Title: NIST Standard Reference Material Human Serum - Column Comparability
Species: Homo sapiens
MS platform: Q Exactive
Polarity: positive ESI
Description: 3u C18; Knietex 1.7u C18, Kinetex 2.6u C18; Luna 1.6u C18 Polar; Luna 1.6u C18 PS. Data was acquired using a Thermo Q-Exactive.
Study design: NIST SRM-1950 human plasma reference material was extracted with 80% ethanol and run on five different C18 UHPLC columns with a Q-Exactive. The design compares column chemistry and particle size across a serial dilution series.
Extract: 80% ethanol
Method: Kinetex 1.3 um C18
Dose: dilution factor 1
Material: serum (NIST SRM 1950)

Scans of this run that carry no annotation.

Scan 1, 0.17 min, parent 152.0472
56.9653 ... 3
58.0656 ... 16
59.0735 ... 31
84.9597 ... 6
97.0090 ... 3
100.0243 ... 16
101.0249 ... 4
105.0033 ... 6
107.9430 ... 3
107.9594 ... 4
111.9681 ... 12
118.0348 ... 5
128.0192 ... 31
129.0199 ... 6
129.9792 ... 4
130.0169 ... 4
146.0302 ... 4
148.9778 ... 3
152.0472 ... 100

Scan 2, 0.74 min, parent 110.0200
56.9652 ... 8
72.9373 ... 3
77.9989 ... 4
79.0180 ... 12
86.0064 ... 5
87.0041 ... 100
88.0042 ... 9
88.0231 ... 11
90.9477 ... 3
96.0093 ... 18
97.0095 ... 8

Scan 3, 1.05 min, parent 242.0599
55.9351 ... 6
62.9515 ... 4
67.0545 ... 7
80.9654 ... 4
97.0076 ... 9
113.9633 ... 9
128.9512 ... 18
131.9741 ... 8
139.8245 ... 6
146.9612 ... 22
149.9606 ... 5
173.0393 ... 46
191.0493 ... 100
208.8992 ... 5

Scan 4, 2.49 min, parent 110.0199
56.9652 ... 10
72.9374 ... 3
77.9988 ... 4
79.0179 ... 17
86.0063 ... 3
87.0040 ... 100
88.0041 ... 7
88.0231 ... 13
90.9475 ... 3
96.0092 ... 17
97.0094 ... 7

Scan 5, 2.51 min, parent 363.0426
163.9504 ... 5
199.0402 ... 5
208.0389 ... 9
209.8673 ... 5
211.8222 ... 4
226.0494 ... 12
228.9577 ... 5
232.9288 ... 7
250.9384 ... 8
251.1152 ... 6
278.0115 ... 5
318.0052 ... 5
335.0474 ... 38
353.0585 ... 100
363.0448 ... 50

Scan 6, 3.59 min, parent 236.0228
55.9348 ... 14
56.9653 ... 7
84.9596 ... 9
105.0332 ... 4
117.9970 ... 5
137.0963 ... 5
165.0912 ... 4
169.0165 ... 8
187.0282 ... 19
194.9966 ... 20
201.1125 ... 4
201.9232 ... 6
203.9384 ... 5
213.0069 ... 100
213.9229 ... 44
231.0173 ... 6
231.9311 ... 4

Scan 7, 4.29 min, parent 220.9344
56.9651 ... 5
90.9765 ... 100
174.9848 ... 21

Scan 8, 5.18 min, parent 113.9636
55.9349 ... 3
69.0450 ... 2
71.0294 ... 100
72.0810 ... 2
72.9374 ... 38
80.0345 ... 36
81.0145 ... 2
90.0006 ... 8
90.9477 ... 23
91.0010 ... 12
96.0807 ... 8
99.0058 ... 6
100.0057 ... 6
100.0246 ... 5
108.9582 ... 8
113.9637 ... 6

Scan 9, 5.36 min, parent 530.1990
56.9652 ... 3
154.9319 ... 6
172.9426 ... 30
190.9530 ... 31
195.9586 ... 19
213.9691 ... 16
327.1630 ... 7
345.1739 ... 9
363.1844 ... 8
407.1196 ... 12
425.1298 ... 30
426.1327 ... 3
443.1406 ... 100
444.1444 ... 11
461.1511 ... 3
466.1554 ... 5
484.1654 ... 3

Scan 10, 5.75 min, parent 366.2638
57.0339 ... 34
59.0495 ... 8
60.0811 ... 26
67.0544 ... 5
72.0824 ... 6
81.0701 ... 9
85.0285 ... 97
90.9764 ... 9
95.0852 ... 10
99.0798 ... 6
112.8666 ... 5
121.1012 ... 8
138.0549 ... 25
157.1224 ... 20
185.0957 ... 11
343.8813 ... 8
366.2661 ... 100

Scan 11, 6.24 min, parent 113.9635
62.0242 ... 3
69.0449 ... 3
71.0293 ... 100
72.9373 ... 35
80.0344 ... 34
90.0006 ... 12
90.9476 ... 23
91.0007 ... 15
96.0805 ... 3
99.0059 ... 17
100.0059 ... 10
100.0244 ... 4
108.9581 ... 6
113.9633 ... 6

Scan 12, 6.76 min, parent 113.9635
59.0608 ... 2
62.0242 ... 3
69.0450 ... 3
71.0293 ... 100
72.9373 ... 20
80.0345 ... 35
90.0008 ... 12
90.9476 ... 11
91.0008 ... 14
96.0808 ... 3
99.0059 ... 11
100.0058 ... 7
100.0244 ... 6
108.9581 ... 4
113.9635 ... 3

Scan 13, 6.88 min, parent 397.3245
60.0811 ... 2
85.0284 ... 16
379.3138 ... 100
380.3162 ... 13
397.3247 ... 18

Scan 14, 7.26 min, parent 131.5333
78.9989 ... 2
86.0964 ... 4
87.0040 ... 17
88.0042 ... 100
89.0019 ... 20
96.0092 ... 2
97.0095 ... 82
98.0071 ... 15
100.0143 ... 3
106.0147 ... 5
111.0202 ... 3
113.9636 ... 5
115.9640 ... 24
116.9721 ... 6
117.9594 ... 5
125.9609 ... 2

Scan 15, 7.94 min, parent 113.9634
59.0607 ... 4
62.0240 ... 3
69.0451 ... 4
71.0293 ... 100
72.9373 ... 8
80.0344 ... 37
90.0006 ... 16
90.9476 ... 5
91.0007 ... 14
96.0807 ... 3
99.0059 ... 19
100.0057 ... 11
100.0242 ... 5
108.0109 ... 2

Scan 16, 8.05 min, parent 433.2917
71.9528 ... 4
86.0964 ... 52
124.9995 ... 6
163.0149 ... 7
184.0726 ... 38
256.0023 ... 5
319.1932 ... 52
337.2043 ... 75
412.3054 ... 9
415.2695 ... 8
433.2925 ... 100

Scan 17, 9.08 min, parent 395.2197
116.9719 ... 28
116.9843 ... 17
130.9999 ... 17
140.0005 ... 5
145.0156 ... 17
153.0207 ... 5
155.0366 ... 4
157.0160 ... 12
158.9951 ... 26
167.0369 ... 4
170.9943 ... 6
173.0106 ... 49
174.9900 ... 57
177.0057 ... 42
181.0523 ... 14
184.0731 ... 25
185.0107 ... 12
185.0469 ... 5
187.0258 ... 18
189.0055 ... 78
191.0208 ... 22
195.0680 ... 11
199.0261 ... 5
201.0419 ... 4
203.0214 ... 22
209.0830 ... 12
213.0413 ... 4
217.0365 ... 4
313.1655 ... 28
331.1772 ... 100
332.1807 ... 5
349.1881 ... 66
350.1916 ... 5
354.1913 ... 6
367.1987 ... 20
372.2041 ... 11

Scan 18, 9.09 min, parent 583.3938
81.0699 ... 2
227.0651 ... 8
283.2632 ... 8
284.1346 ... 6
285.1422 ... 2
297.1228 ... 4
359.2181 ... 3
437.3394 ... 3
547.3696 ... 2
565.3833 ... 100
566.3868 ... 16
583.3934 ... 34

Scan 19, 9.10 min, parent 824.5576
86.0965 ... 19
124.9997 ... 5
146.9817 ... 4
162.9557 ... 8
184.0732 ... 100
185.0767 ... 12

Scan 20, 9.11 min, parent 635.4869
55.9943 ... 4
59.0495 ... 8
71.0772 ... 5
101.9975 ... 5
117.1370 ... 5
164.9667 ... 5
184.0727 ... 35
198.1700 ... 5
635.4872 ... 100

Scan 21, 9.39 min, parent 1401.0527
67.0546 ... 4
69.0703 ... 4
71.0732 ... 3
81.0699 ... 4
83.0853 ... 3
86.0965 ... 52
95.0858 ... 5
146.9817 ... 100
147.9578 ... 3
184.0730 ... 15
512.2456 ... 4
519.3704 ... 4
625.5175 ... 14
626.5137 ... 4
703.1113 ... 4
808.5844 ... 14

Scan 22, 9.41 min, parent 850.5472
60.0697 ... 3
80.9468 ... 3
85.1003 ... 3
86.0964 ... 43
113.0442 ... 3
115.0800 ... 3
124.9997 ... 3
146.9817 ... 60
162.9552 ... 4
174.9148 ... 3
175.9247 ... 3
184.0734 ... 100
185.0775 ... 5
236.2374 ... 6
264.2668 ... 3
301.0961 ... 4
422.2566 ... 3
596.6392 ... 4
684.8381 ... 3
782.5555 ... 4

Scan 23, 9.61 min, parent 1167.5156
54.9083 ... 3
86.0963 ... 7
102.8629 ... 3
146.9818 ... 7
184.0743 ... 5
227.1167 ... 4
278.9498 ... 3
286.1315 ... 8
297.1221 ... 100
298.1245 ... 7
299.1381 ... 46
347.2904 ... 4
356.7747 ... 4
409.9612 ... 4
509.4884 ... 4
583.2545 ... 76
584.2610 ... 7
710.8740 ... 5
782.5536 ... 4

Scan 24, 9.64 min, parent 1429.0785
57.0704 ... 2
67.0544 ... 2
71.0732 ... 4
81.0696 ... 2
85.1013 ... 3
86.0964 ... 50
93.0696 ... 3
95.0854 ... 2
107.0856 ... 3
109.1013 ... 2
146.9816 ... 100
154.9441 ... 2
184.0731 ... 16
288.9561 ... 3
397.2068 ... 3
651.5337 ... 18
775.5214 ... 9
834.5856 ... 17
835.5961 ... 4
948.8455 ... 3
996.8077 ... 3
1118.4635 ... 3

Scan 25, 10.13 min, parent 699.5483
58.9240 ... 2
86.0963 ... 4
105.0702 ... 5
109.8563 ... 3
139.8394 ... 3
184.0731 ... 100
262.2524 ... 64
263.2556 ... 16
280.2632 ... 4
311.2940 ... 4

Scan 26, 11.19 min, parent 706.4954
57.0703 ... 12
76.8996 ... 3
122.1076 ... 3
313.2186 ... 3
327.0795 ... 6
383.1425 ... 32
384.1454 ... 5
411.8396 ... 4
439.2020 ... 53
440.2106 ... 12
493.5707 ... 3
495.2650 ... 100
496.2713 ... 20
551.3270 ... 53
552.3273 ... 5
580.4420 ... 4
607.3928 ... 35
608.3972 ... 12
663.4525 ... 26
664.4572 ... 7

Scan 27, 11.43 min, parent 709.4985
90.9766 ... 18
235.1334 ... 2
641.5110 ... 100
642.5114 ... 24

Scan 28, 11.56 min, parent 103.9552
58.0656 ... 25
59.0609 ... 14
60.0812 ... 100
62.9294 ... 88

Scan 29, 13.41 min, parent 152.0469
58.0654 ... 20
59.0734 ... 29
70.9420 ... 31
83.0496 ... 3
84.9597 ... 19
88.0043 ... 18
88.9524 ... 15
89.0019 ... 3
89.0593 ... 2
92.9497 ... 4
97.0095 ... 27
100.0138 ... 4
100.0243 ... 14
102.9481 ... 4
102.9704 ... 5
105.0033 ... 13
106.9628 ... 4
107.9506 ... 3
111.9684 ... 58
113.9640 ... 6
118.0344 ... 5
119.0378 ... 2
120.9586 ... 4
120.9806 ... 3
123.0145 ... 3
123.9646 ... 3
128.0190 ... 42
129.0203 ... 5
129.9789 ... 41
130.0166 ... 4
131.9745 ... 7
146.0298 ... 13
148.9769 ... 6
152.0471 ... 100

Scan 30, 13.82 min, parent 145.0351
56.9652 ... 4
62.9294 ... 3
84.9597 ... 100
97.0075 ... 5
99.0439 ... 2
102.9702 ... 32
118.9675 ... 2
120.9808 ... 20
121.9660 ... 18
122.0192 ... 65
138.9918 ... 3

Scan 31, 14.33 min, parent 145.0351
56.9652 ... 4
62.9295 ... 3
84.9597 ... 100
85.9633 ... 2
97.0076 ... 8
99.0439 ... 3
102.9702 ... 34
120.9808 ... 19
121.9661 ... 16
122.0192 ... 82
138.9911 ... 3
